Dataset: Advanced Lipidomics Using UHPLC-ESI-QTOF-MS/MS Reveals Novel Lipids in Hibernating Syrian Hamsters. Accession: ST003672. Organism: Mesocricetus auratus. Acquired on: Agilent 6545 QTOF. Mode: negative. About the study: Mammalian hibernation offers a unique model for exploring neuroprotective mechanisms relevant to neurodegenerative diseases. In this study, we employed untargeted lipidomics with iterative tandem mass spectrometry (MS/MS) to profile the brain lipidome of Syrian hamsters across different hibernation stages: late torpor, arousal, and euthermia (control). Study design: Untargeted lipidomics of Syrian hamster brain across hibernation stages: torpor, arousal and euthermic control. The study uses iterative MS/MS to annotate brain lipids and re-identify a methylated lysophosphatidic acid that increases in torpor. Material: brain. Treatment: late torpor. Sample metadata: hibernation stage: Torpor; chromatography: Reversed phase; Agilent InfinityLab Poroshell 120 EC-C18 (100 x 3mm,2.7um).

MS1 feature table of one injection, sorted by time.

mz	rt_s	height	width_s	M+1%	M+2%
678.969	1078	6.8e2	16	-	-
656.976	1079	2.3e3	3	17	-
553.005	1079	2.1e3	5	-	-
844.605	1079	1.8e3	2	41	-
1039.925	1079	1.4e3	5	40	-
101.002	1079	1.3e3	3	-	-
512.989	1079	1.3e3	4	-	-
870.622	1079	1.1e3	2	-	-
676.996	1079	1.1e3	5	-	-
266.982	1079	9.9e2	4	-	-
348.984	1079	8.9e2	4	-	-
390.891	1079	8.5e2	3	-	-
134.989	1079	6.9e2	6	-	-
184.896	1079	3.6e3	3	19	23
492.969	1079	2.9e3	4	17	-
1020.024	1079	2.7e3	3	-	-
306.996	1079	2.6e3	4	-	-
410.966	1079	2.3e3	4	-	-
471.002	1079	1.9e3	5	-	-
816.576	1079	1.9e3	3	48	-
842.591	1079	1.8e3	4	44	-
780.966	1079	1.5e3	3	40	-
117.019	1079	1.3e3	8	-	-
388.999	1079	1.3e3	5	-	-
204.972	1079	1.2e3	3	-	-
328.963	1079	1.1e3	3	-	-
188.898	1079	1.0e3	3	-	-
616.960	1079	9.7e2	4	-	-
308.888	1079	8.7e2	2	-	-
1019.028	1079	8.2e2	2	-	-
862.969	1079	7.5e2	3	-	-
184.002	1079	7.4e2	2	-	-
116.928	1080	5.1e3	12	-	-
574.973	1080	2.4e3	3	19	-
698.964	1080	2.2e3	3	19	-
268.927	1080	1.7e3	3	-	-
142.940	1080	9.6e2	2	-	-
680.915	1080	9.1e2	3	-	-
822.954	1080	8.7e2	4	-	-
598.912	1080	8.7e2	3	-	-
762.920	1080	8.6e2	3	-	-
186.018	1080	8.1e2	3	-	-
126.058	1080	4.1e3	3	-	-
180.975	1080	8.7e2	3	-	-
210.960	1080	7.9e2	5	-	-
594.991	1080	7.6e2	46	-	-
131.010	1080	7.1e2	5	-	-
120.923	1081	2.9e3	6	-	-
187.014	1081	1.6e3	3	-	-
106.989	1081	1.2e3	3	-	-
734.950	1081	8.7e2	3	-	-
247.978	1081	8.3e2	16	-	-
134.865	1081	7.9e2	7	-	-
167.010	1081	7.3e2	9	-	-
242.933	1081	6.7e2	5	-	-
200.945	1081	2.7e3	3	-	-
528.959	1081	1.7e3	5	-	-
610.963	1081	1.5e3	8	-	-
446.959	1081	1.5e3	16	-	-
215.047	1081	1.0e3	2	-	-
652.948	1081	9.1e2	3	-	-
193.005	1081	6.9e2	6	-	-
282.948	1082	2.7e3	5	-	-
172.998	1082	1.7e3	4	-	-
149.979	1082	1.7e3	6	-	-
364.952	1082	1.7e3	4	-	-
176.843	1082	1.3e3	7	-	-
172.002	1082	7.9e2	3	-	-
260.873	1082	6.8e2	3	-	-
150.999	1082	1.4e3	2	-	-
180.839	1082	9.4e2	7	-	-
596.966	1082	8.0e2	6	-	-
222.790	1083	9.9e2	6	-	-
184.944	1083	3.4e3	6	-	-
178.841	1083	2.3e3	7	-	-
110.008	1083	9.7e2	5	-	-
114.998	1084	8.6e2	4	-	-
244.911	1084	1.2e3	6	-	-
182.947	1084	7.1e2	8	-	-
675.019	1085	6.4e2	6	-	-
134.894	1086	8.5e2	7	-	-
169.984	1095	6.8e2	30	-	-
169.972	1101	9.0e2	16	-	-
169.975	1114	6.5e2	3	-	-
469.006	1124	9.1e2	16	-	-
169.979	1124	7.0e2	6	-	-
492.969	1127	6.9e2	5	-	-
